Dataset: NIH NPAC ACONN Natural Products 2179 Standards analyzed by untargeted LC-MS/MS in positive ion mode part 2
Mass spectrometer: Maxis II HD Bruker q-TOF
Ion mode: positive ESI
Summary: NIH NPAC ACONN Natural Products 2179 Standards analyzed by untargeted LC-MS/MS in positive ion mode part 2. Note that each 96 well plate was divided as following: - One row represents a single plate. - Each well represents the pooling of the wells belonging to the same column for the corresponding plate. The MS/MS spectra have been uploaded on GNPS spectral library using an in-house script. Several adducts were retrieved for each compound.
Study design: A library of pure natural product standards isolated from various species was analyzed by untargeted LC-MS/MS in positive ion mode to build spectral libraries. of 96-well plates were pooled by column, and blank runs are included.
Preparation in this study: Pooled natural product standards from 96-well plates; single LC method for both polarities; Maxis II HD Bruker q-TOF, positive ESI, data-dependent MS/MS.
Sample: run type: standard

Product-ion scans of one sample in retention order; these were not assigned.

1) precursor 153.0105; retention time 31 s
- large, > 50 %: 97.0071
- medium, 10–50 %: 141.0175; 78.9956; 140.9839; 110.0202; 108.9878; 141.9883; 109.0099; 101.0156; 118.0180

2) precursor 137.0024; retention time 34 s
- large, > 50 %: 86.9918; 95.0089; 95.9974; 104.0144
- medium, 10–50 %: 116.0048; 77.9869; 86.0028
- small, ≤ 10 %: 97.0070; 125.0105; 76.9959

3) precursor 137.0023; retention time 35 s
- large, > 50 %: 95.0089; 86.9916; 95.9989; 104.0150
- medium, 10–50 %: 116.0053; 77.9868; 86.0034
- small, ≤ 10 %: 97.0021; 87.9254; 125.0072

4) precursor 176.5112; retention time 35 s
- large, > 50 %: 95.0091
- medium, 10–50 %: 104.0142; 86.0023; 116.0065; 146.0079; 96.0010; 125.0107
- small, ≤ 10 %: 86.9926; 76.9974; 105.0147

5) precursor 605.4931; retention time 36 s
- large, > 50 %: 170.9584; 545.4868; 152.9470
- medium, 10–50 %: 545.9881; 188.9686; 536.4846; 247.9360; 575.4921; 155.9377; 546.4990

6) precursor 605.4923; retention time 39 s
- large, > 50 %: 170.9583; 545.4885; 152.9474
- medium, 10–50 %: 188.9682; 545.9951; 575.4902; 155.9353; 247.9333; 546.4834; 137.9250

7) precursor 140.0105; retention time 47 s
- large, > 50 %: 99.0035; 97.0089; 124.9633; 110.0100; 78.9932
- medium, 10–50 %: 117.0135; 80.9918; 104.9642; 108.9722; 109.9375

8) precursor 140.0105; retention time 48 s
- large, > 50 %: 97.0078
- medium, 10–50 %: 99.0032; 124.9678; 78.9961; 101.9947; 125.9749; 80.9896; 117.0139
- small, ≤ 10 %: 118.9963; 115.0050

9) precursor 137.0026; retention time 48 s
- large, > 50 %: 95.0088; 86.9918; 95.9981
- medium, 10–50 %: 104.0146; 86.0021; 116.0061; 77.9862
- small, ≤ 10 %: 107.9898; 114.9841; 116.9074

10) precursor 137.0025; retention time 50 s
- large, > 50 %: 95.0089; 104.0147; 86.9924
- medium, 10–50 %: 95.9978; 86.0023; 77.9865; 99.0073; 97.0052; 116.0064
- small, ≤ 10 %: 87.9963

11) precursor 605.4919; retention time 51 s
- large, > 50 %: 170.9581; 152.9471; 545.4844
- medium, 10–50 %: 155.9360; 188.9683; 536.4802; 137.9234; 545.9925; 575.4903
- small, ≤ 10 %: 153.9398

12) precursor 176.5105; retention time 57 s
- large, > 50 %: 95.0092; 104.0139
- medium, 10–50 %: 86.0026; 116.0058; 146.0076; 125.0114; 96.0028; 86.9923
- small, ≤ 10 %: 76.9971; 107.0008

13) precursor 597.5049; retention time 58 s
- large, > 50 %: 528.4968
- medium, 10–50 %: 529.0090; 154.9842; 170.9578; 537.5001; 175.9920; 488.7698; 545.9646; 321.9289; 498.5347

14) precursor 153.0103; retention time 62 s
- large, > 50 %: 97.0073
- medium, 10–50 %: 78.9945; 123.0104; 141.0176; 140.9798; 141.9869; 104.9945; 110.0177; 118.0184; 101.0145

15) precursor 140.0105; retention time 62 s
- large, > 50 %: 97.0066; 99.0042; 78.9955
- medium, 10–50 %: 124.9621; 110.0074; 127.9445; 125.9705; 80.9875; 109.9790; 131.9944

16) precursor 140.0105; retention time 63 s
- large, > 50 %: 97.0075; 124.9630
- medium, 10–50 %: 80.9919; 99.0032; 78.9969; 127.9507; 101.9960; 106.9905; 96.8913; 125.0012

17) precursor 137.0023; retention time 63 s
- large, > 50 %: 95.9994; 86.9918; 95.0094
- medium, 10–50 %: 86.0023; 104.0147; 77.9868; 116.0056; 125.0114
- small, ≤ 10 %: 97.0066; 106.9925

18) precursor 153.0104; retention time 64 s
- large, > 50 %: 97.0074; 78.9949; 141.0162
- medium, 10–50 %: 140.9786; 101.0152; 104.9957; 109.0142; 108.9906; 123.0092; 141.9870

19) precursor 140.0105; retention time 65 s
- large, > 50 %: 97.0071; 99.0027; 78.9963
- medium, 10–50 %: 119.0136; 124.9623; 140.0118; 92.9883; 125.9712; 80.9766; 117.0125

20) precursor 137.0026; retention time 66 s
- large, > 50 %: 95.0091; 86.9920; 95.9991
- medium, 10–50 %: 104.0133; 77.9858; 86.0044; 97.0085
- small, ≤ 10 %: 76.9967; 116.0039; 125.0118

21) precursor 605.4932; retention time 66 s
- large, > 50 %: 545.4863; 170.9586
- medium, 10–50 %: 152.9473; 155.9348; 545.9969; 566.4825; 575.4973; 546.4842; 188.9661; 150.9523

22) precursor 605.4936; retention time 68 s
- large, > 50 %: 545.4880; 170.9584
- medium, 10–50 %: 152.9480; 188.9693; 545.9799; 247.9343; 565.9631; 546.4869; 536.4828; 155.9366

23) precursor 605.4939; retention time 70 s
- large, > 50 %: 170.9581; 545.4894
- medium, 10–50 %: 152.9467; 545.9851; 575.4834; 546.4838; 155.9317; 175.9875
- small, ≤ 10 %: 95.0098; 137.9247

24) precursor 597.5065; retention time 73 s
- large, > 50 %: 528.4946
- medium, 10–50 %: 519.4985; 529.0018; 519.9952; 451.4941; 545.4896; 529.4964; 507.5068; 170.9610; 566.9660

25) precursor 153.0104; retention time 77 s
- large, > 50 %: 97.0082
- medium, 10–50 %: 78.9963; 140.9803; 101.0130; 104.9952; 123.0072; 141.0139; 109.0095; 110.0176; 141.9901

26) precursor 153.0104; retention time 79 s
- large, > 50 %: 97.0085
- medium, 10–50 %: 78.9958; 141.0158; 101.0149; 110.0201; 104.9954; 108.9916; 141.9887; 109.0138; 140.9795

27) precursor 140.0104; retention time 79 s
- large, > 50 %: 97.0095; 99.0032
- medium, 10–50 %: 78.9973; 110.0099; 106.9878; 117.0150; 124.9676; 111.0196; 122.9712; 118.9994

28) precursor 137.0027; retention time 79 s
- large, > 50 %: 95.0089; 95.9994; 86.9919
- medium, 10–50 %: 86.0036; 104.0141; 77.9870; 116.0064
- small, ≤ 10 %: 97.0035; 116.9948; 126.9710

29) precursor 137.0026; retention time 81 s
- large, > 50 %: 95.0094; 95.9989; 86.9920
- medium, 10–50 %: 104.0143; 86.0025; 77.9871; 97.0017; 116.0051
- small, ≤ 10 %: 87.9898; 120.9630

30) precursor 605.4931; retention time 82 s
- large, > 50 %: 170.9579; 545.4897; 152.9466
- medium, 10–50 %: 155.9339; 188.9660; 575.4896; 546.4969
- small, ≤ 10 %: 565.9738; 321.9338; 150.9532

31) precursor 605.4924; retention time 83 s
- large, > 50 %: 545.4907; 170.9595; 152.9481
- medium, 10–50 %: 188.9680; 575.4863; 536.4891; 155.9339; 565.9777; 137.9256; 546.4916

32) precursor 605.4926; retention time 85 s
- large, > 50 %: 545.4868; 170.9581
- medium, 10–50 %: 152.9466; 575.4966; 545.9907; 155.9336; 188.9685
- small, ≤ 10 %: 247.9404; 150.9540; 566.4872

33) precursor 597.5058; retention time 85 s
- large, > 50 %: 528.5019
- medium, 10–50 %: 519.4931; 529.0065; 545.4949; 170.9589; 529.4974; 154.9922
- small, ≤ 10 %: 156.9854; 498.5040; 507.4995

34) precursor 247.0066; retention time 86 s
- large, > 50 %: 159.0061; 187.0037; 186.9280
- medium, 10–50 %: 143.0112; 168.9931; 171.9037; 143.9828; 125.0018; 168.9178; 140.9964

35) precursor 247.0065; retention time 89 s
- large, > 50 %: 159.0076; 187.0037
- medium, 10–50 %: 143.0132; 171.9040; 143.9837; 186.9256; 168.9913; 153.8941; 168.9196; 125.0028

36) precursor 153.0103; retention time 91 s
- large, > 50 %: 97.0089
- medium, 10–50 %: 141.0173; 78.9961; 140.9767; 123.0086; 110.0193; 115.0156; 90.9515; 88.9911; 101.0140

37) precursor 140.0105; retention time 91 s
- large, > 50 %: 97.0078; 99.0035
- medium, 10–50 %: 124.9642; 110.0096; 78.9942; 90.9885; 106.9556; 125.9704; 120.0272; 127.9537

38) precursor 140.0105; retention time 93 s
- large, > 50 %: 97.0066; 78.9954
- medium, 10–50 %: 124.9632; 99.0028; 80.9924; 117.0160; 88.9929; 127.9545; 118.9950
- small, ≤ 10 %: 117.0030

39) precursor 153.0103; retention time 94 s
- large, > 50 %: 97.0081; 123.0078
- medium, 10–50 %: 78.9952; 104.9964; 141.0165; 140.9807; 101.0154; 118.0167; 108.9885; 122.9703

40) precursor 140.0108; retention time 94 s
- large, > 50 %: 97.0066; 99.0035
- medium, 10–50 %: 125.0018; 109.9797; 80.9920; 110.0092; 117.0127; 79.9804; 118.0165; 118.9863

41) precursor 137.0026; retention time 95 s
- large, > 50 %: 95.0091; 95.9982; 86.9930
- medium, 10–50 %: 104.0142; 86.0015; 116.0073; 77.9862; 87.9965; 96.9995; 95.9825

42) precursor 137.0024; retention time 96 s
- large, > 50 %: 95.0093; 86.9921; 95.9972; 104.0142
- medium, 10–50 %: 77.9881; 116.0049; 86.0041; 97.0036; 76.9969; 108.0132

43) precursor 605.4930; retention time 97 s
- large, > 50 %: 545.4891; 170.9577; 152.9484
- medium, 10–50 %: 545.9872; 247.9322; 565.9678; 575.4890; 155.9325; 137.9260; 171.9627

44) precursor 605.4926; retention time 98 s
- large, > 50 %: 170.9585; 545.4927; 152.9483
- medium, 10–50 %: 155.9336; 566.4916; 575.4993; 168.9633; 545.9904; 565.9634; 137.9224

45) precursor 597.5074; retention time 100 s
- large, > 50 %: 528.5009
- medium, 10–50 %: 519.4938; 154.9885; 528.9987; 565.9658; 537.5085; 170.9555; 433.9472; 442.4916; 432.4815

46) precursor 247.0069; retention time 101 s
- large, > 50 %: 159.0079; 187.0020; 186.9311
- medium, 10–50 %: 171.9046; 143.9846; 143.0119; 168.9910; 125.0008; 153.8956; 90.9038

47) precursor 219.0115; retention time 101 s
- large, > 50 %: 159.0071
- medium, 10–50 %: 143.9823; 219.0115; 140.9971; 125.9738; 97.0083; 99.0002; 143.9316
- small, ≤ 10 %: 122.9845; 158.9536

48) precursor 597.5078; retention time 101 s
- large, > 50 %: 528.4985
- medium, 10–50 %: 519.4921; 528.9993; 537.5067; 545.9514; 172.9978; 545.4938; 473.0193
- small, ≤ 10 %: 477.7285; 507.5064

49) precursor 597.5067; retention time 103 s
- large, > 50 %: 528.4980
- medium, 10–50 %: 519.4890; 529.0025; 95.0106; 529.5032
- small, ≤ 10 %: 537.5106; 498.5262; 507.4933; 433.9155; 442.4832

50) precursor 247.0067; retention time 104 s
- large, > 50 %: 159.0076
- medium, 10–50 %: 143.0124; 143.9842; 187.0033; 168.9169; 186.9287; 168.9922; 171.9039; 153.8952; 90.9035

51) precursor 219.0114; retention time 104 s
- large, > 50 %: 159.0083
- medium, 10–50 %: 143.9830; 99.0045; 140.9984
- small, ≤ 10 %: 143.9336; 139.0038; 219.0096; 87.9968; 129.9220; 88.9917

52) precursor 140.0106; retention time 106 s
- large, > 50 %: 97.0068
- medium, 10–50 %: 124.9648; 99.0043; 111.9978; 117.0136; 80.9903; 89.9514; 127.9694; 109.0158; 88.9807

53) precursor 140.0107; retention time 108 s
- large, > 50 %: 99.0031; 97.0066
- medium, 10–50 %: 78.9960; 110.0096; 124.9655; 125.9632; 101.9954; 98.0149; 109.0013; 97.9964

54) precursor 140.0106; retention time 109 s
- large, > 50 %: 97.0073; 99.0029
- medium, 10–50 %: 78.9951; 125.9562; 122.0217; 129.9745; 126.9804; 107.9431; 104.0147
- small, ≤ 10 %: 106.9553

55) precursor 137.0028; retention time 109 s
- large, > 50 %: 95.0087; 95.9987; 104.0149
- medium, 10–50 %: 86.9908; 86.0029; 116.0075; 77.9874; 88.0010
- small, ≤ 10 %: 87.9869; 120.9617

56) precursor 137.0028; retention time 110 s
- large, > 50 %: 95.0076; 104.0152; 86.9922; 95.9985
- medium, 10–50 %: 77.9879; 86.0013
- small, ≤ 10 %: 125.0087; 87.9960; 106.9992; 82.0253

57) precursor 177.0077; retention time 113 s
- large, > 50 %: 95.0091
- medium, 10–50 %: 104.0140; 86.0025; 96.0063; 86.9940; 116.0067; 117.0038
- small, ≤ 10 %: 125.0118; 147.0058; 118.0017

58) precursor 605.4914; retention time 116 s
- large, > 50 %: 170.9580; 545.4883; 152.9475
- medium, 10–50 %: 545.9858; 575.4951; 188.9684; 150.9493; 565.9665; 566.4846; 155.9343

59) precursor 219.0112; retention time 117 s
- large, > 50 %: 159.0069; 143.9841
- medium, 10–50 %: 158.9550
- small, ≤ 10 %: 97.0056; 152.9689; 164.0049; 143.9283; 141.0055; 219.0124; 145.9792

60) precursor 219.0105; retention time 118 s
- large, > 50 %: 159.0080
- medium, 10–50 %: 143.9827; 158.9550; 219.0102; 125.9736
- small, ≤ 10 %: 161.0018; 176.9764; 122.9847; 97.0079; 159.0763

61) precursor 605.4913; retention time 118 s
- large, > 50 %: 170.9588; 545.4888
- medium, 10–50 %: 152.9463; 188.9692; 545.9867; 575.4946; 546.4952; 155.9368; 565.9720; 168.9651

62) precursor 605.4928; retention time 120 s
- large, > 50 %: 170.9595; 152.9476; 545.4850
- medium, 10–50 %: 188.9688; 155.9349; 545.9933; 575.4921; 150.9511; 566.4911; 546.4860

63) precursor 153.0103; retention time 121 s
- large, > 50 %: 97.0082
- medium, 10–50 %: 78.9949; 141.0149; 140.9829; 123.0092; 141.9881; 90.9805; 139.0012; 101.0147; 109.0108

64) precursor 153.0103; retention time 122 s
- large, > 50 %: 97.0082
- medium, 10–50 %: 123.0091; 109.0111; 78.9963; 141.0160; 140.9804; 101.0131; 104.9958; 118.0173; 150.9653

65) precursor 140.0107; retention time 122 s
- large, > 50 %: 99.0025; 97.0060
- medium, 10–50 %: 124.9670; 125.0022; 101.9960; 110.0092; 80.9912; 78.9929; 125.9750; 79.0193

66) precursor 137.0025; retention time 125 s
- large, > 50 %: 86.9926; 95.0091; 95.9990; 104.0129
- medium, 10–50 %: 77.9865; 116.0068; 86.0033; 97.0047
- small, ≤ 10 %: 88.0004; 76.9984

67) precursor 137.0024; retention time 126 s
- large, > 50 %: 95.0093; 86.9925; 104.0147
- medium, 10–50 %: 95.9988; 77.9882; 116.0073; 86.0023; 76.9978
- small, ≤ 10 %: 107.0005; 108.0156

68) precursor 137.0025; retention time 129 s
- large, > 50 %: 95.0081; 86.9912; 95.9991; 104.0137
- medium, 10–50 %: 77.9874; 86.0004; 97.0073; 125.0113
- small, ≤ 10 %: 118.9938; 116.0067

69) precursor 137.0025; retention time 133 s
- large, > 50 %: 95.0086; 86.9920; 95.9987; 104.0146
- medium, 10–50 %: 77.9872; 86.0034; 116.0065; 76.9971
- small, ≤ 10 %: 97.0068; 78.9914

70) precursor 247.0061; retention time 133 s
- large, > 50 %: 159.0075; 187.0027
- medium, 10–50 %: 186.9293; 143.0120; 168.9914; 171.9048; 140.9976; 90.9031; 153.8954; 143.9833

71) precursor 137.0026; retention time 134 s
- large, > 50 %: 95.9999; 95.0090; 86.9920; 104.0154
- medium, 10–50 %: 86.0020; 77.9868; 116.0059; 97.0018
- small, ≤ 10 %: 76.9984; 108.0114

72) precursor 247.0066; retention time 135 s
- large, > 50 %: 159.0079; 187.0036; 171.9054
- medium, 10–50 %: 143.0126; 168.9909; 143.9838; 186.9294; 125.0009; 168.9184; 153.8944

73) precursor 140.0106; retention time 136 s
- large, > 50 %: 97.0063; 99.0037
- medium, 10–50 %: 78.9972; 80.9924; 124.9633; 117.0140; 110.0079; 119.0133; 118.9994
- small, ≤ 10 %: 79.0210

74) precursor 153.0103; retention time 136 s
- large, > 50 %: 97.0064; 78.9968
- medium, 10–50 %: 104.9959; 140.9796; 141.0175; 123.0106; 115.0180; 122.9689; 101.0122; 118.0172

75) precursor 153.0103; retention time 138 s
- large, > 50 %: 97.0081
- medium, 10–50 %: 109.0121; 123.0087; 78.9964; 140.9812; 141.9863; 141.0159; 101.0122; 118.0159; 139.0026

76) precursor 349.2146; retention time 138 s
- large, > 50 %: 296.1649; 268.1710; 183.1176; 331.1998; 313.1902; 314.1801
- medium, 10–50 %: 286.1781; 171.1209; 86.0576; 173.1347

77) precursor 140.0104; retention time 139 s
- large, > 50 %: 97.0075; 124.9669
- medium, 10–50 %: 99.0023; 125.9729; 93.9756; 78.9915; 106.9499; 119.0146; 104.9596; 79.9761

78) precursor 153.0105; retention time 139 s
- large, > 50 %: 97.0070
- medium, 10–50 %: 110.0208; 141.0156; 140.9801; 118.0162; 104.9908; 78.9959; 101.0152; 90.9795; 141.9891

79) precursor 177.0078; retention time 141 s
- large, > 50 %: 95.0091; 104.0144
- medium, 10–50 %: 96.0046; 86.0033; 86.9959; 116.0059; 117.0046; 125.0127; 87.9967
- small, ≤ 10 %: 105.0123

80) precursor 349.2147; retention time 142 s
- large, > 50 %: 296.1636; 314.1750; 183.1190
- medium, 10–50 %: 268.1671; 286.1822; 201.1270; 331.2085; 228.1387; 297.1750; 313.1904

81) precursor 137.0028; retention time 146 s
- large, > 50 %: 95.0090; 95.9985; 86.9928
- medium, 10–50 %: 104.0136; 86.0027; 77.9866; 76.9967
- small, ≤ 10 %: 87.9972; 102.9544; 97.0060

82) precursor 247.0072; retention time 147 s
- large, > 50 %: 159.0073; 143.0134; 186.9282; 187.0028
- medium, 10–50 %: 168.9921; 153.8934; 143.9839; 171.9049; 168.9186; 125.0017

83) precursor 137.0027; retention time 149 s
- large, > 50 %: 95.0095; 95.9993; 86.9917; 104.0151
- medium, 10–50 %: 77.9868; 86.0024
- small, ≤ 10 %: 99.0077; 108.0115; 116.0043; 125.0125

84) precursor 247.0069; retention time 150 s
- large, > 50 %: 159.0079; 187.0033; 143.0120; 186.9289; 171.9040
- medium, 10–50 %: 153.8937; 168.9177; 168.9931; 143.9835; 140.9967

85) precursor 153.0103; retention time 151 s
- large, > 50 %: 97.0080; 123.0053
- medium, 10–50 %: 78.9968; 141.0163; 140.9794; 118.0180; 139.0014; 141.9874; 110.0160; 78.9824

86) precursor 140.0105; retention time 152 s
- large, > 50 %: 99.0025; 97.0075
- medium, 10–50 %: 78.9959; 124.9671; 90.9887; 80.9830; 95.9950; 125.0032; 126.9982; 118.9949

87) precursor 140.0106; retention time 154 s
- large, > 50 %: 97.0080; 78.9975; 110.0084
- medium, 10–50 %: 99.0029; 117.0150; 88.9924; 124.9645; 109.9770; 122.9862; 80.9868

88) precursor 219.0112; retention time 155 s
- large, > 50 %: 159.0073
- medium, 10–50 %: 143.9849; 158.9550
- small, ≤ 10 %: 78.9965; 140.9989; 99.0033; 159.1187; 155.0611; 145.9736; 143.0866

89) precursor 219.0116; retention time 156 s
- large, > 50 %: 159.0075
- medium, 10–50 %: 143.9841; 140.9981; 145.9814; 99.0043
- small, ≤ 10 %: 162.9860; 149.0462; 125.9726; 118.9273; 144.9683

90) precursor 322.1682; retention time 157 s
- large, > 50 %: 322.1693
- medium, 10–50 %: 171.1200; 247.1329; 191.1054; 144.0927; 145.1008; 173.0979; 263.1247; 131.0849; 147.1169

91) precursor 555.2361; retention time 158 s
- large, > 50 %: 423.1926
- medium, 10–50 %: 425.2081; 555.2372; 424.1952; 147.0920
- small, ≤ 10 %: 160.1019; 159.0915

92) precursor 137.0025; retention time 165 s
- large, > 50 %: 95.0091; 86.9924; 95.9989
- medium, 10–50 %: 104.0139; 77.9875; 86.0014; 116.0074
- small, ≤ 10 %: 108.0081; 125.0120; 87.9983

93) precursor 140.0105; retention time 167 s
- large, > 50 %: 97.0078; 78.9959
- medium, 10–50 %: 99.0031; 124.9654; 80.9933; 98.0090; 119.0106; 106.9551; 101.9929; 117.0196

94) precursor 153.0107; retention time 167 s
- large, > 50 %: 141.0156; 97.0089; 78.9963; 140.9808
- medium, 10–50 %: 109.0090; 101.0126; 124.9882; 88.9643; 110.0181; 123.0071

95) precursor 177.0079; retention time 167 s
- large, > 50 %: 95.0091; 104.0146
- medium, 10–50 %: 96.0066; 86.0036; 116.0063; 117.0043; 86.9984; 105.0122; 118.0003; 97.0025

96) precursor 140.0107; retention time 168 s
- large, > 50 %: 97.0076
- medium, 10–50 %: 99.0066; 124.9654; 115.0159; 78.9947; 117.0166; 98.8886; 96.0003; 101.9935; 119.0139

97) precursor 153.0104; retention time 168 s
- large, > 50 %: 97.0075; 141.0199; 140.9809
- medium, 10–50 %: 104.9931; 101.0150; 110.0197; 138.9992; 106.9733; 125.0054; 90.9785

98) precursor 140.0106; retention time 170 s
- large, > 50 %: 97.0074; 99.0032; 110.0077; 124.9672; 80.9915; 125.9716
- medium, 10–50 %: 78.9965; 116.9995; 117.0166; 108.9676

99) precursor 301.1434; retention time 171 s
- large, > 50 %: 301.1414; 187.1494
- medium, 10–50 %: 79.0196; 223.1689; 131.0867; 79.0534; 107.0864; 205.1611; 95.0858; 145.1034

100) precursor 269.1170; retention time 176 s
- large, > 50 %: 191.0479; 269.1145; 150.9507; 168.9648; 79.0200
- medium, 10–50 %: 153.9673; 134.9568; 143.0873; 123.0818; 225.0270

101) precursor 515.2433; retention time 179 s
- large, > 50 %: 269.1157
- medium, 10–50 %: 271.1306; 249.1487; 270.1200; 187.1496
- small, ≤ 10 %: 145.1018; 203.1438; 250.1526; 266.1762

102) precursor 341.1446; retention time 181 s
- large, > 50 %: 79.0202
- medium, 10–50 %: 245.1203; 171.1185
- small, ≤ 10 %: 263.1293; 80.0208; 145.1005; 143.0852; 199.1152

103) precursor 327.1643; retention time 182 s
- large, > 50 %: 79.0193
- medium, 10–50 %: 249.1501; 145.0996; 203.1469; 173.9031; 231.1378; 161.1360; 119.0850; 185.1320; 105.0675

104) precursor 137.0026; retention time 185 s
- large, > 50 %: 95.9985; 95.0094; 86.9921
- medium, 10–50 %: 77.9865; 104.0145; 116.0058; 86.0019; 87.9966
- small, ≤ 10 %: 97.0014; 125.0105

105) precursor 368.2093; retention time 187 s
- large, > 50 %: 368.2074
- medium, 10–50 %: 121.0651; 93.0686; 91.0531; 161.0951; 95.0501; 163.0790; 170.9611; 157.1009; 326.1920

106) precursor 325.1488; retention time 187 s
- large, > 50 %: 79.0191
- medium, 10–50 %: 186.9304; 187.0023; 168.9164; 246.9334; 247.0062; 185.1348; 153.8955; 171.9082; 163.1079

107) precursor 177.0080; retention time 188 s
- large, > 50 %: 95.0087; 104.0149
- medium, 10–50 %: 86.0027; 105.0121; 96.0077; 116.0051; 117.0021; 118.0000; 147.0051
- small, ≤ 10 %: 86.9914

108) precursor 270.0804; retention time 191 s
- large, > 50 %: 79.0204; 152.9886; 134.9787
- medium, 10–50 %: 95.0104; 168.9590; 192.0652; 116.0044; 128.0627; 158.0329; 145.0997

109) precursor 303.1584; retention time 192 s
- large, > 50 %: 303.1589; 161.0125
- medium, 10–50 %: 271.1329; 147.0827; 134.9794; 179.0154; 200.0593; 178.0712; 124.9933; 116.9888

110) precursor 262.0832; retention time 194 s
- large, > 50 %: 95.0092; 125.0126; 134.9801
- medium, 10–50 %: 116.0069; 152.9897; 232.0792; 211.0819; 86.0009; 119.0859; 171.0026

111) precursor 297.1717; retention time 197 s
- large, > 50 %: 236.9828; 176.9879
- medium, 10–50 %: 123.1196; 135.1194; 205.1237; 119.0835; 194.9898; 237.1496; 95.0847; 81.0640

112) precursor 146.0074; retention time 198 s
- large, > 50 %: 95.0091
- medium, 10–50 %: 96.0005; 86.9930; 104.0162; 118.9460; 77.9925
- small, ≤ 10 %: 118.9291; 70.9590; 137.9467; 90.9526

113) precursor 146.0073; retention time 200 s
- large, > 50 %: 86.9928; 95.0087; 95.9985; 90.9493
- medium, 10–50 %: 134.9187; 86.0001; 71.9261; 117.9765; 117.9095; 86.9705

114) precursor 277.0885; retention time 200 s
- large, > 50 %: 134.9797; 152.9907
- medium, 10–50 %: 225.0900; 171.0010; 195.0893; 247.0846; 145.1021; 238.0817; 192.0674; 203.1411

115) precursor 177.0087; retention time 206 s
- large, > 50 %: 95.0092
- medium, 10–50 %: 104.0145; 86.0021; 116.0060; 96.0079; 86.9976; 117.0039; 125.0124; 147.0062; 126.0090

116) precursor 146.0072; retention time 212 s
- large, > 50 %: 104.0143; 95.0089
- medium, 10–50 %: 88.9677; 70.9572; 85.9998; 90.9484; 86.9935; 106.9745; 71.9554; 108.9559

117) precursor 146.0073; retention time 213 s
- large, > 50 %: 95.0102
- medium, 10–50 %: 95.9995; 86.9913; 86.0028; 77.9890; 134.9196; 116.9058; 104.0145; 90.9453; 87.9946

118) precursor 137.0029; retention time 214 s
- large, > 50 %: 95.0092; 86.9919; 95.9988
- medium, 10–50 %: 86.0029; 104.0141; 77.9883; 76.9954; 80.0124
- small, ≤ 10 %: 116.0056; 125.0160
